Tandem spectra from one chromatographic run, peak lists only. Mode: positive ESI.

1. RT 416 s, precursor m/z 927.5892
m=123.042 h=8, m=137.058 h=7, m=179.067 h=5, m=181.086 h=5, m=195.098 h=9, m=197.080 h=5, m=219.122 h=6, m=237.108 h=5, m=266.146 h=10, m=267.119 h=5, m=279.158 h=10, m=407.241 h=16, m=408.246 h=5, m=616.381 h=10, m=617.397 h=5, m=663.406 h=10, m=664.416 h=6, m=927.592 h=100

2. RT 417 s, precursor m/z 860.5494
m=804.485 h=3, m=805.490 h=1, m=858.535 h=9, m=860.549 h=100

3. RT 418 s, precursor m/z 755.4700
m=123.042 h=7, m=137.058 h=10, m=181.083 h=10, m=184.073 h=4, m=195.100 h=9, m=209.079 h=9, m=221.116 h=4, m=223.094 h=5, m=237.110 h=8, m=253.110 h=4, m=267.121 h=5, m=273.077 h=4, m=301.069 h=4, m=319.086 h=5, m=334.168 h=6, m=385.189 h=5, m=753.456 h=9, m=755.470 h=100

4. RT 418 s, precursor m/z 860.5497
m=123.042 h=1, m=137.059 h=1, m=209.078 h=1, m=237.111 h=1, m=267.121 h=1, m=295.151 h=1, m=800.525 h=1, m=802.475 h=1, m=803.475 h=1, m=804.490 h=3, m=805.492 h=1, m=858.534 h=41, m=860.549 h=100

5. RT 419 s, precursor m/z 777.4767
m=123.041 h=5, m=137.058 h=6, m=181.085 h=2, m=195.102 h=4, m=197.078 h=3, m=237.110 h=3, m=277.109 h=4, m=295.118 h=8, m=334.168 h=3, m=403.194 h=3, m=602.367 h=2, m=714.493 h=5, m=715.490 h=3, m=721.413 h=6, m=723.432 h=4, m=774.511 h=33, m=775.516 h=22, m=777.476 h=100

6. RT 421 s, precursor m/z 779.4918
m=123.042 h=2, m=197.082 h=1, m=209.079 h=1, m=249.115 h=1, m=253.105 h=1, m=255.120 h=1, m=277.108 h=3, m=279.157 h=1, m=295.117 h=3, m=717.469 h=1, m=721.415 h=6, m=722.424 h=2, m=723.430 h=4, m=724.432 h=1, m=775.517 h=1, m=776.519 h=3, m=777.477 h=92, m=779.491 h=100

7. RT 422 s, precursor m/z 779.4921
m=123.042 h=2, m=193.085 h=1, m=237.112 h=1, m=255.119 h=1, m=277.106 h=1, m=295.118 h=2, m=385.187 h=1, m=387.206 h=1, m=403.197 h=1, m=649.359 h=1, m=721.422 h=1, m=722.417 h=1, m=723.428 h=4, m=724.430 h=1, m=775.515 h=1, m=776.518 h=2, m=777.477 h=34, m=779.492 h=100

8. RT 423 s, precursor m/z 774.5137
m=123.042 h=12, m=137.058 h=13, m=181.084 h=9, m=193.083 h=8, m=195.100 h=10, m=197.081 h=7, m=237.111 h=6, m=255.121 h=9, m=295.119 h=9, m=295.149 h=7, m=334.166 h=15, m=403.199 h=6, m=415.193 h=6, m=714.490 h=21, m=715.495 h=7, m=723.431 h=8, m=772.494 h=14, m=774.513 h=100

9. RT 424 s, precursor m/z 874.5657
m=123.041 h=3, m=137.058 h=3, m=195.099 h=2, m=197.079 h=2, m=223.092 h=2, m=237.109 h=2, m=295.153 h=3, m=369.190 h=2, m=372.181 h=2, m=385.185 h=2, m=390.192 h=3, m=605.406 h=5, m=812.529 h=3, m=813.542 h=4, m=816.489 h=2, m=818.505 h=2, m=872.550 h=94, m=874.564 h=100

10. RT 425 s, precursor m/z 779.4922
m=123.042 h=5, m=137.058 h=5, m=193.085 h=3, m=195.099 h=3, m=197.079 h=4, m=237.112 h=3, m=255.122 h=3, m=259.096 h=3, m=277.108 h=4, m=295.118 h=9, m=295.151 h=3, m=351.177 h=4, m=385.187 h=3, m=403.194 h=3, m=723.432 h=5, m=776.512 h=3, m=777.479 h=20, m=779.492 h=100

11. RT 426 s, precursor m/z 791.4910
m=661.359 h=1, m=735.428 h=5, m=736.431 h=2, m=737.436 h=1, m=791.491 h=100

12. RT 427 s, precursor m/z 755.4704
m=123.041 h=5, m=123.081 h=2, m=137.058 h=3, m=177.088 h=2, m=193.082 h=3, m=197.079 h=2, m=209.079 h=3, m=211.096 h=2, m=237.114 h=4, m=255.122 h=3, m=267.122 h=5, m=295.150 h=2, m=311.152 h=2, m=329.156 h=2, m=369.189 h=3, m=699.407 h=5, m=753.455 h=4, m=755.470 h=100

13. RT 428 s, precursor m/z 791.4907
m=123.041 h=1, m=181.084 h=1, m=195.100 h=1, m=209.080 h=1, m=255.120 h=1, m=407.242 h=1, m=661.350 h=1, m=679.370 h=1, m=728.524 h=1, m=735.427 h=5, m=736.432 h=2, m=787.514 h=1, m=788.522 h=4, m=789.526 h=1, m=791.491 h=100

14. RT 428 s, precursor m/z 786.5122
m=123.042 h=3, m=209.080 h=2, m=237.109 h=3, m=254.154 h=2, m=255.119 h=2, m=300.161 h=4, m=318.170 h=4, m=328.155 h=2, m=346.165 h=14, m=347.165 h=3, m=364.177 h=4, m=554.348 h=2, m=614.370 h=4, m=726.491 h=16, m=727.504 h=8, m=728.500 h=3, m=735.430 h=3, m=786.512 h=100

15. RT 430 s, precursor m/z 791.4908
m=661.353 h=1, m=735.430 h=4, m=736.431 h=2, m=788.528 h=1, m=789.536 h=1, m=791.490 h=100

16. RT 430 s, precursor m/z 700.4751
m=123.043 h=4, m=197.079 h=3, m=209.077 h=2, m=255.117 h=3, m=256.130 h=4, m=274.146 h=4, m=292.155 h=2, m=302.139 h=4, m=320.150 h=21, m=321.153 h=4, m=329.157 h=3, m=416.204 h=3, m=528.330 h=10, m=529.334 h=3, m=588.354 h=8, m=640.455 h=13, m=641.459 h=5, m=700.476 h=100

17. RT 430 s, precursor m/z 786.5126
m=123.042 h=6, m=137.057 h=6, m=184.072 h=5, m=195.099 h=5, m=197.080 h=5, m=209.079 h=5, m=223.095 h=4, m=255.121 h=5, m=269.081 h=7, m=300.160 h=5, m=346.164 h=17, m=364.176 h=5, m=417.227 h=7, m=445.221 h=5, m=726.493 h=10, m=727.521 h=10, m=735.428 h=12, m=786.513 h=100

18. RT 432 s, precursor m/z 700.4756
m=123.043 h=5, m=183.063 h=3, m=228.137 h=3, m=246.149 h=2, m=255.122 h=3, m=256.133 h=4, m=274.144 h=5, m=302.141 h=3, m=320.150 h=17, m=321.152 h=3, m=341.154 h=3, m=528.330 h=11, m=529.333 h=4, m=588.350 h=8, m=589.351 h=3, m=640.454 h=18, m=641.462 h=7, m=700.476 h=100

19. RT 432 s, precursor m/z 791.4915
m=123.043 h=7, m=137.058 h=4, m=181.084 h=5, m=195.099 h=8, m=209.079 h=4, m=223.095 h=5, m=237.112 h=4, m=255.119 h=7, m=295.150 h=9, m=329.157 h=5, m=415.189 h=4, m=519.366 h=10, m=520.365 h=5, m=735.427 h=5, m=787.536 h=4, m=788.544 h=14, m=789.553 h=7, m=791.490 h=100

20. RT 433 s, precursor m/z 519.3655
m=123.042 h=3, m=137.057 h=2, m=181.085 h=3, m=183.063 h=1, m=193.082 h=2, m=195.100 h=2, m=197.078 h=2, m=209.079 h=2, m=237.110 h=2, m=255.120 h=2, m=295.114 h=2, m=407.241 h=23, m=408.247 h=6, m=516.453 h=3, m=517.319 h=2, m=517.373 h=14, m=517.461 h=3, m=519.366 h=100

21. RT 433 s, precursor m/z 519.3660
m=123.044 h=4, m=123.081 h=3, m=137.057 h=3, m=181.081 h=5, m=183.060 h=3, m=193.084 h=3, m=197.080 h=4, m=209.080 h=4, m=237.109 h=3, m=237.147 h=4, m=255.122 h=4, m=295.114 h=4, m=407.243 h=23, m=408.242 h=4, m=516.442 h=4, m=517.376 h=34, m=517.459 h=7, m=519.367 h=100

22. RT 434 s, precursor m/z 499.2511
m=121.062 h=44, m=123.042 h=81, m=137.057 h=51, m=177.089 h=29, m=179.068 h=55, m=179.105 h=42, m=181.048 h=27, m=181.084 h=81, m=193.083 h=44, m=195.099 h=65, m=197.079 h=43, m=209.079 h=47, m=223.096 h=34, m=237.111 h=100, m=251.123 h=38, m=255.122 h=72, m=293.171 h=29, m=497.275 h=29

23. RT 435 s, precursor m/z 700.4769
m=123.043 h=57, m=137.058 h=28, m=181.085 h=24, m=195.098 h=24, m=197.079 h=32, m=209.079 h=40, m=223.097 h=21, m=239.123 h=17, m=251.126 h=25, m=253.104 h=19, m=255.122 h=35, m=267.119 h=18, m=329.159 h=23, m=341.157 h=25, m=369.187 h=18, m=385.186 h=23, m=397.184 h=17, m=700.475 h=100

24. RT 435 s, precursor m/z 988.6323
m=123.043 h=1, m=137.057 h=1, m=181.083 h=1, m=211.090 h=1, m=251.129 h=1, m=295.148 h=1, m=397.191 h=1, m=614.438 h=2, m=615.444 h=1, m=932.573 h=1, m=933.566 h=1, m=986.618 h=8, m=988.633 h=100

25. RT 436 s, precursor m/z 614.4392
m=123.041 h=10, m=137.058 h=8, m=181.083 h=7, m=193.084 h=5, m=195.099 h=8, m=197.079 h=8, m=209.078 h=6, m=223.093 h=7, m=237.109 h=8, m=255.121 h=6, m=295.151 h=6, m=313.163 h=6, m=329.157 h=7, m=341.159 h=5, m=390.188 h=9, m=502.315 h=30, m=503.320 h=9, m=614.439 h=100

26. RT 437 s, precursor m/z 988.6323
m=123.042 h=1, m=137.057 h=1, m=181.085 h=1, m=197.079 h=1, m=223.096 h=1, m=253.108 h=1, m=283.116 h=1, m=295.152 h=1, m=701.509 h=1, m=931.562 h=1, m=932.573 h=2, m=933.570 h=1, m=986.476 h=1, m=986.617 h=20, m=988.632 h=100

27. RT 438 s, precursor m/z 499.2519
m=123.042 h=88, m=137.060 h=78, m=177.089 h=36, m=179.067 h=69, m=179.105 h=38, m=181.084 h=81, m=193.084 h=56, m=195.098 h=86, m=197.077 h=37, m=209.079 h=73, m=223.097 h=44, m=235.133 h=46, m=237.111 h=100, m=237.147 h=37, m=255.121 h=91, m=283.118 h=36, m=295.154 h=55, m=309.169 h=35

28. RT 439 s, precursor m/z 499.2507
m=121.062 h=34, m=123.042 h=100, m=137.056 h=66, m=181.084 h=63, m=183.063 h=35, m=193.084 h=62, m=195.101 h=53, m=197.078 h=47, m=209.081 h=49, m=221.112 h=27, m=223.093 h=50, m=235.131 h=31, m=237.111 h=61, m=251.128 h=42, m=255.120 h=47, m=295.153 h=51, m=311.147 h=35, m=499.253 h=49

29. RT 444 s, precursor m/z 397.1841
m=123.042 h=100, m=179.071 h=25, m=179.105 h=28, m=181.085 h=61, m=183.063 h=35, m=193.086 h=56, m=197.079 h=23, m=205.084 h=28, m=207.099 h=24, m=209.080 h=84, m=223.094 h=42, m=237.109 h=39, m=267.121 h=46, m=269.188 h=27, m=323.149 h=32, m=394.349 h=25, m=395.204 h=69, m=397.187 h=57

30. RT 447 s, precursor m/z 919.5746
m=123.042 h=1, m=137.058 h=1, m=193.083 h=1, m=195.097 h=1, m=211.094 h=1, m=223.091 h=1, m=237.111 h=1, m=253.105 h=1, m=337.163 h=1, m=471.228 h=1, m=501.265 h=1, m=863.514 h=2, m=864.516 h=1, m=915.622 h=1, m=916.617 h=1, m=917.614 h=1, m=919.574 h=100

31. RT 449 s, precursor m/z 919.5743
m=123.042 h=1, m=137.058 h=1, m=195.100 h=1, m=197.082 h=1, m=209.075 h=1, m=237.109 h=1, m=255.122 h=1, m=309.165 h=1, m=863.511 h=3, m=864.520 h=1, m=915.607 h=1, m=916.609 h=3, m=917.613 h=2, m=919.574 h=100

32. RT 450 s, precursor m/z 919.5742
m=123.041 h=1, m=137.058 h=1, m=138.064 h=1, m=181.083 h=1, m=197.077 h=1, m=209.079 h=1, m=237.112 h=1, m=251.123 h=1, m=255.125 h=1, m=279.154 h=1, m=459.228 h=1, m=789.431 h=1, m=863.511 h=2, m=864.519 h=1, m=915.608 h=2, m=916.615 h=4, m=917.616 h=3, m=919.576 h=100

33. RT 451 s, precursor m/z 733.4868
m=123.042 h=4, m=181.085 h=4, m=197.079 h=3, m=207.101 h=4, m=209.080 h=3, m=233.084 h=3, m=255.121 h=3, m=279.086 h=17, m=297.098 h=12, m=329.161 h=3, m=353.160 h=6, m=561.339 h=5, m=621.365 h=5, m=673.468 h=17, m=674.470 h=7, m=730.524 h=11, m=731.527 h=8, m=733.487 h=100

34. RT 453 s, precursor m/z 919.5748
m=123.043 h=4, m=137.059 h=2, m=195.097 h=2, m=197.080 h=3, m=209.080 h=2, m=255.124 h=2, m=279.161 h=2, m=329.159 h=2, m=341.157 h=2, m=425.221 h=1, m=499.248 h=2, m=856.588 h=1, m=863.512 h=2, m=915.635 h=2, m=916.618 h=11, m=916.786 h=1, m=917.620 h=11, m=919.576 h=100

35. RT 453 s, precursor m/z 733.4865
m=123.043 h=7, m=137.058 h=7, m=193.085 h=6, m=197.079 h=6, m=209.080 h=6, m=233.081 h=9, m=239.091 h=6, m=251.095 h=6, m=279.087 h=24, m=280.092 h=6, m=297.097 h=19, m=353.162 h=7, m=369.188 h=6, m=673.468 h=13, m=674.473 h=7, m=730.527 h=13, m=731.524 h=9, m=733.488 h=100

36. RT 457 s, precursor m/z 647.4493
m=123.041 h=5, m=137.057 h=3, m=181.084 h=2, m=195.098 h=3, m=197.082 h=3, m=237.112 h=2, m=255.121 h=3, m=267.120 h=2, m=311.145 h=2, m=313.165 h=2, m=329.159 h=4, m=341.157 h=2, m=423.202 h=3, m=535.325 h=18, m=536.327 h=5, m=537.336 h=3, m=645.501 h=2, m=647.449 h=100

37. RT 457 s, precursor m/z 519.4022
m=122.099 h=4, m=123.043 h=9, m=137.058 h=4, m=179.106 h=3, m=181.086 h=8, m=183.061 h=5, m=193.085 h=5, m=195.101 h=5, m=223.095 h=4, m=235.134 h=4, m=237.110 h=7, m=237.147 h=7, m=255.120 h=6, m=293.132 h=4, m=517.232 h=3, m=517.274 h=4, m=517.374 h=47, m=519.401 h=100

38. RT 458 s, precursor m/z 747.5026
m=123.043 h=4, m=137.056 h=3, m=197.079 h=3, m=205.088 h=5, m=223.096 h=2, m=233.081 h=4, m=251.092 h=31, m=252.096 h=5, m=255.120 h=3, m=269.104 h=8, m=329.159 h=3, m=575.356 h=5, m=635.376 h=6, m=687.482 h=11, m=688.493 h=6, m=744.537 h=12, m=745.546 h=6, m=747.504 h=100

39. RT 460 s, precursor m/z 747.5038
m=123.042 h=5, m=205.087 h=6, m=223.096 h=5, m=233.082 h=6, m=251.093 h=28, m=252.097 h=5, m=255.121 h=3, m=269.104 h=20, m=270.106 h=3, m=308.151 h=3, m=575.357 h=6, m=635.376 h=4, m=684.523 h=3, m=687.483 h=14, m=688.490 h=7, m=744.541 h=27, m=745.543 h=17, m=747.504 h=100

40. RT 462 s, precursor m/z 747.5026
m=123.042 h=3, m=187.076 h=3, m=205.086 h=5, m=223.097 h=4, m=233.081 h=9, m=251.092 h=22, m=252.096 h=4, m=269.102 h=32, m=270.108 h=6, m=515.336 h=3, m=575.358 h=9, m=635.378 h=4, m=684.515 h=3, m=687.482 h=16, m=688.486 h=8, m=744.538 h=21, m=745.542 h=15, m=747.503 h=100

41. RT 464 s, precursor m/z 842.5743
m=123.041 h=3, m=181.083 h=2, m=193.084 h=2, m=255.120 h=2, m=300.160 h=4, m=318.168 h=3, m=328.150 h=2, m=346.166 h=12, m=347.169 h=2, m=364.175 h=6, m=385.185 h=2, m=670.431 h=2, m=671.440 h=2, m=730.450 h=3, m=782.552 h=12, m=783.560 h=5, m=784.556 h=2, m=842.574 h=100

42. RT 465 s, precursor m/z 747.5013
m=123.042 h=11, m=137.058 h=9, m=181.085 h=8, m=197.079 h=10, m=233.080 h=11, m=251.092 h=50, m=252.093 h=8, m=255.122 h=12, m=269.101 h=21, m=329.158 h=9, m=369.191 h=7, m=385.188 h=8, m=387.198 h=8, m=684.513 h=8, m=687.481 h=11, m=744.539 h=88, m=745.541 h=56, m=747.501 h=100

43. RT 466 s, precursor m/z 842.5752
m=123.043 h=4, m=137.056 h=2, m=209.078 h=2, m=254.153 h=2, m=300.160 h=4, m=318.172 h=3, m=328.154 h=2, m=346.165 h=15, m=347.169 h=3, m=364.178 h=5, m=670.433 h=4, m=722.528 h=2, m=730.446 h=3, m=731.447 h=2, m=782.557 h=9, m=783.562 h=7, m=784.564 h=2, m=842.576 h=100

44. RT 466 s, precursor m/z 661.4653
m=179.070 h=3, m=197.080 h=3, m=207.066 h=3, m=225.076 h=18, m=226.078 h=2, m=243.088 h=2, m=329.160 h=2, m=377.191 h=3, m=437.215 h=4, m=489.318 h=4, m=546.375 h=3, m=549.341 h=14, m=550.344 h=4, m=601.445 h=8, m=602.448 h=4, m=658.502 h=14, m=659.507 h=7, m=661.465 h=100

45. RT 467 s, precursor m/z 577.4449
m=123.042 h=3, m=179.070 h=2, m=179.106 h=2, m=181.084 h=3, m=193.083 h=3, m=195.101 h=3, m=197.081 h=3, m=237.110 h=3, m=237.147 h=2, m=253.142 h=2, m=255.123 h=2, m=295.151 h=3, m=295.188 h=12, m=305.135 h=3, m=535.398 h=2, m=575.316 h=2, m=575.413 h=23, m=577.445 h=100

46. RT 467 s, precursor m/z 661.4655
m=161.061 h=3, m=179.071 h=4, m=197.081 h=3, m=207.065 h=5, m=225.076 h=33, m=226.080 h=4, m=243.087 h=3, m=377.193 h=5, m=489.319 h=11, m=490.324 h=3, m=546.378 h=3, m=549.339 h=11, m=550.344 h=4, m=601.444 h=20, m=602.448 h=7, m=658.502 h=12, m=659.507 h=9, m=661.465 h=100

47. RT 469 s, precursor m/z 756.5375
m=123.042 h=4, m=137.058 h=2, m=195.098 h=3, m=209.079 h=2, m=223.094 h=2, m=256.132 h=3, m=274.144 h=4, m=292.154 h=3, m=302.140 h=4, m=320.149 h=21, m=321.154 h=3, m=472.268 h=2, m=584.393 h=7, m=585.395 h=3, m=644.414 h=7, m=696.518 h=11, m=697.521 h=4, m=756.538 h=100

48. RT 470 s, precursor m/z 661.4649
m=123.042 h=6, m=137.056 h=5, m=179.071 h=5, m=197.080 h=7, m=207.068 h=9, m=225.077 h=45, m=226.080 h=9, m=313.164 h=4, m=329.161 h=5, m=341.159 h=5, m=489.322 h=9, m=546.376 h=5, m=549.341 h=14, m=601.445 h=12, m=602.447 h=4, m=658.502 h=28, m=659.508 h=19, m=661.466 h=100

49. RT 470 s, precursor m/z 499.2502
m=121.062 h=38, m=123.042 h=91, m=137.057 h=41, m=179.069 h=51, m=181.084 h=100, m=183.066 h=34, m=193.082 h=33, m=195.099 h=68, m=197.076 h=32, m=209.078 h=40, m=223.095 h=48, m=235.131 h=43, m=237.111 h=45, m=251.123 h=39, m=255.122 h=70, m=295.154 h=46, m=497.242 h=34, m=499.250 h=38

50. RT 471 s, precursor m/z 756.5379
m=123.042 h=5, m=137.059 h=3, m=195.099 h=4, m=209.078 h=3, m=237.110 h=5, m=255.120 h=4, m=256.134 h=3, m=274.144 h=5, m=320.148 h=10, m=321.157 h=3, m=325.166 h=3, m=472.263 h=3, m=501.315 h=3, m=584.391 h=6, m=644.414 h=9, m=696.516 h=13, m=697.518 h=7, m=756.538 h=100

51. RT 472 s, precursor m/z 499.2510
m=121.063 h=23, m=123.042 h=100, m=137.057 h=35, m=179.068 h=28, m=179.106 h=24, m=181.083 h=59, m=193.084 h=33, m=195.100 h=31, m=197.077 h=36, m=209.078 h=55, m=235.132 h=23, m=237.112 h=49, m=251.123 h=29, m=255.121 h=40, m=269.134 h=23, m=295.152 h=35, m=369.190 h=28, m=499.257 h=26

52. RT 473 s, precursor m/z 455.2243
m=123.042 h=100, m=137.057 h=52, m=165.053 h=37, m=179.102 h=25, m=181.083 h=60, m=183.064 h=36, m=193.085 h=67, m=195.098 h=53, m=197.079 h=35, m=209.078 h=77, m=223.095 h=54, m=237.110 h=33, m=251.089 h=31, m=253.140 h=32, m=263.128 h=24, m=267.120 h=38, m=295.149 h=33, m=325.163 h=41

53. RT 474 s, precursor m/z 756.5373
m=123.042 h=13, m=137.058 h=13, m=181.084 h=11, m=197.079 h=9, m=209.078 h=7, m=223.095 h=11, m=237.111 h=8, m=253.106 h=8, m=255.121 h=13, m=311.149 h=7, m=320.151 h=9, m=329.157 h=6, m=341.161 h=6, m=381.188 h=9, m=644.414 h=8, m=696.515 h=9, m=697.526 h=8, m=756.539 h=100

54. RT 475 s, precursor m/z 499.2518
m=123.042 h=99, m=137.058 h=46, m=179.068 h=35, m=181.084 h=100, m=183.065 h=28, m=195.100 h=53, m=197.078 h=52, m=209.079 h=34, m=223.093 h=55, m=235.130 h=32, m=237.111 h=48, m=239.087 h=33, m=253.106 h=41, m=255.121 h=56, m=267.119 h=34, m=295.152 h=40, m=309.167 h=31, m=499.256 h=41

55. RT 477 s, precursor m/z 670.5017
m=123.042 h=8, m=137.058 h=5, m=181.084 h=5, m=193.085 h=4, m=195.100 h=5, m=209.080 h=5, m=237.109 h=6, m=253.105 h=4, m=255.121 h=4, m=311.147 h=5, m=313.163 h=4, m=329.159 h=4, m=341.159 h=3, m=369.192 h=4, m=446.252 h=9, m=558.377 h=20, m=559.378 h=10, m=670.503 h=100

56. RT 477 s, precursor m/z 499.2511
m=123.041 h=100, m=137.057 h=34, m=163.072 h=24, m=179.066 h=38, m=181.083 h=87, m=183.062 h=29, m=193.082 h=22, m=195.100 h=53, m=197.078 h=23, m=209.080 h=39, m=223.094 h=39, m=237.109 h=67, m=251.130 h=24, m=255.121 h=42, m=267.120 h=24, m=309.166 h=33, m=497.279 h=30, m=499.255 h=26

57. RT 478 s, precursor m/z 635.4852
m=123.043 h=10, m=181.085 h=7, m=193.082 h=4, m=197.078 h=6, m=209.078 h=8, m=237.110 h=4, m=255.121 h=7, m=265.104 h=4, m=293.134 h=4, m=295.154 h=8, m=311.150 h=6, m=313.167 h=5, m=327.144 h=4, m=329.156 h=12, m=351.187 h=5, m=353.230 h=14, m=633.459 h=12, m=635.487 h=100

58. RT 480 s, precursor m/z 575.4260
m=123.042 h=32, m=137.059 h=11, m=179.066 h=8, m=181.084 h=27, m=195.101 h=15, m=197.080 h=9, m=209.079 h=10, m=223.093 h=12, m=235.130 h=9, m=255.119 h=15, m=295.150 h=9, m=313.163 h=11, m=329.159 h=15, m=463.304 h=9, m=572.514 h=15, m=573.289 h=9, m=573.474 h=8, m=575.417 h=100

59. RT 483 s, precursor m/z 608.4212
m=123.043 h=8, m=137.058 h=6, m=179.069 h=7, m=181.084 h=7, m=195.101 h=6, m=197.077 h=5, m=209.078 h=7, m=237.111 h=5, m=251.127 h=7, m=255.120 h=5, m=295.119 h=5, m=295.152 h=4, m=309.132 h=5, m=323.145 h=11, m=329.160 h=4, m=605.424 h=11, m=606.424 h=11, m=608.422 h=100

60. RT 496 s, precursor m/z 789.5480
m=123.042 h=4, m=181.084 h=3, m=197.080 h=2, m=209.079 h=4, m=235.095 h=2, m=237.109 h=2, m=255.119 h=3, m=279.085 h=11, m=297.097 h=10, m=329.156 h=2, m=353.159 h=3, m=617.403 h=4, m=677.419 h=4, m=729.524 h=10, m=730.528 h=5, m=786.587 h=9, m=787.586 h=6, m=789.547 h=100

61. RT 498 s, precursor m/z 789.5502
m=123.044 h=5, m=137.057 h=4, m=181.085 h=5, m=197.079 h=3, m=209.078 h=3, m=251.092 h=3, m=267.119 h=3, m=279.086 h=16, m=297.100 h=10, m=353.160 h=3, m=617.405 h=6, m=677.426 h=4, m=678.431 h=3, m=729.530 h=9, m=730.529 h=4, m=786.585 h=10, m=787.594 h=7, m=789.550 h=100

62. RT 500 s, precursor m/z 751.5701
m=123.042 h=1, m=137.055 h=1, m=181.083 h=1, m=193.085 h=1, m=195.100 h=1, m=197.079 h=1, m=209.080 h=2, m=211.094 h=1, m=251.128 h=2, m=255.120 h=2, m=267.120 h=1, m=281.137 h=1, m=293.165 h=1, m=329.159 h=2, m=337.164 h=1, m=437.211 h=1, m=469.315 h=3, m=751.569 h=100

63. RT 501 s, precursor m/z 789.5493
m=123.041 h=6, m=137.058 h=7, m=181.084 h=5, m=197.078 h=7, m=209.080 h=6, m=223.094 h=5, m=233.083 h=9, m=255.120 h=7, m=279.087 h=25, m=297.101 h=17, m=385.190 h=5, m=617.402 h=6, m=677.432 h=4, m=729.532 h=10, m=730.529 h=6, m=786.587 h=7, m=787.592 h=6, m=789.548 h=100

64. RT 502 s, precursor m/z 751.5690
m=123.042 h=9, m=137.058 h=6, m=195.103 h=6, m=209.080 h=6, m=223.096 h=6, m=235.133 h=5, m=251.122 h=6, m=255.126 h=6, m=295.150 h=5, m=323.147 h=5, m=329.158 h=5, m=351.181 h=4, m=369.189 h=5, m=381.188 h=6, m=385.179 h=5, m=387.198 h=5, m=443.229 h=5, m=751.569 h=100

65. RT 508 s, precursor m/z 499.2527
m=123.041 h=100, m=137.057 h=38, m=179.069 h=40, m=179.106 h=34, m=181.084 h=59, m=193.085 h=42, m=195.098 h=56, m=197.077 h=35, m=209.079 h=38, m=223.099 h=38, m=237.112 h=86, m=251.126 h=39, m=255.123 h=71, m=295.155 h=55, m=309.170 h=44, m=369.190 h=39, m=497.236 h=34, m=499.251 h=34

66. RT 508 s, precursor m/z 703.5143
m=123.042 h=5, m=137.059 h=5, m=181.085 h=2, m=209.078 h=3, m=237.113 h=2, m=255.121 h=4, m=267.124 h=2, m=322.168 h=2, m=325.167 h=2, m=329.159 h=5, m=341.160 h=2, m=385.184 h=3, m=387.207 h=3, m=399.204 h=2, m=479.263 h=4, m=591.392 h=19, m=592.390 h=5, m=703.515 h=100

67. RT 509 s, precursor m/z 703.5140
m=123.041 h=5, m=137.059 h=3, m=179.067 h=2, m=181.085 h=2, m=193.084 h=2, m=195.100 h=4, m=197.079 h=4, m=209.079 h=3, m=253.107 h=3, m=255.122 h=4, m=329.157 h=6, m=385.182 h=5, m=387.197 h=4, m=403.197 h=2, m=479.261 h=5, m=591.390 h=18, m=592.391 h=6, m=703.513 h=100

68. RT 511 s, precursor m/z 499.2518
m=123.042 h=100, m=137.057 h=47, m=181.083 h=72, m=193.086 h=25, m=195.099 h=39, m=197.080 h=24, m=209.077 h=29, m=223.097 h=22, m=237.108 h=37, m=251.126 h=26, m=253.140 h=27, m=255.122 h=42, m=267.121 h=24, m=295.151 h=31, m=309.167 h=23, m=311.148 h=22, m=325.167 h=22, m=369.184 h=23

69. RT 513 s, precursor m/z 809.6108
m=123.041 h=4, m=138.065 h=2, m=181.085 h=2, m=183.061 h=2, m=193.086 h=2, m=195.098 h=2, m=197.081 h=2, m=209.080 h=2, m=253.104 h=2, m=255.123 h=2, m=271.120 h=2, m=329.159 h=2, m=351.176 h=2, m=381.187 h=2, m=403.198 h=2, m=409.212 h=2, m=443.230 h=2, m=809.611 h=100

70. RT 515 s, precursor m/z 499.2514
m=123.043 h=100, m=137.058 h=36, m=165.052 h=25, m=177.088 h=28, m=179.068 h=25, m=181.085 h=83, m=195.100 h=36, m=197.079 h=29, m=209.080 h=39, m=223.094 h=25, m=235.128 h=26, m=237.110 h=74, m=255.119 h=51, m=267.120 h=26, m=295.156 h=36, m=309.168 h=30, m=497.242 h=27, m=499.254 h=27

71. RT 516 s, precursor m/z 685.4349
m=685.435 h=100

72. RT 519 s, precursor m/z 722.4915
m=439.203 h=2, m=495.266 h=11, m=496.269 h=3, m=551.329 h=10, m=552.332 h=4, m=607.390 h=10, m=608.395 h=3, m=663.454 h=6, m=664.457 h=3, m=685.435 h=100, m=686.438 h=20

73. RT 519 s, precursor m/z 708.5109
m=123.043 h=20, m=137.057 h=25, m=179.106 h=13, m=181.083 h=16, m=193.082 h=14, m=255.120 h=23, m=323.145 h=14, m=329.156 h=14, m=439.206 h=15, m=495.267 h=72, m=496.269 h=29, m=551.327 h=100, m=552.332 h=42, m=607.394 h=79, m=608.395 h=28, m=663.452 h=49, m=664.458 h=28, m=687.473 h=22

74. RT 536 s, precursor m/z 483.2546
m=122.096 h=24, m=123.041 h=100, m=137.057 h=30, m=179.070 h=39, m=181.084 h=51, m=183.065 h=28, m=193.084 h=26, m=195.099 h=39, m=197.078 h=23, m=209.079 h=55, m=223.096 h=40, m=237.110 h=64, m=251.091 h=24, m=251.125 h=29, m=277.143 h=22, m=295.151 h=26, m=481.238 h=38, m=483.261 h=42

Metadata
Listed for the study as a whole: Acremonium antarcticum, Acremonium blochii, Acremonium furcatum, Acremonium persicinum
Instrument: impact HD
Preparation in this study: Fungi grown on Cheerios-based medium, extracted, analysed by LC-MS/MS on a Bruker impact HD QTOF.
Medium: Cheerios-based medium
Method: LC-MS/MS, Bruker impact HD
Dataset: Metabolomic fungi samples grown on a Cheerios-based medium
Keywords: Metabolomic, fungi, Microbes, Cheerios
Accession: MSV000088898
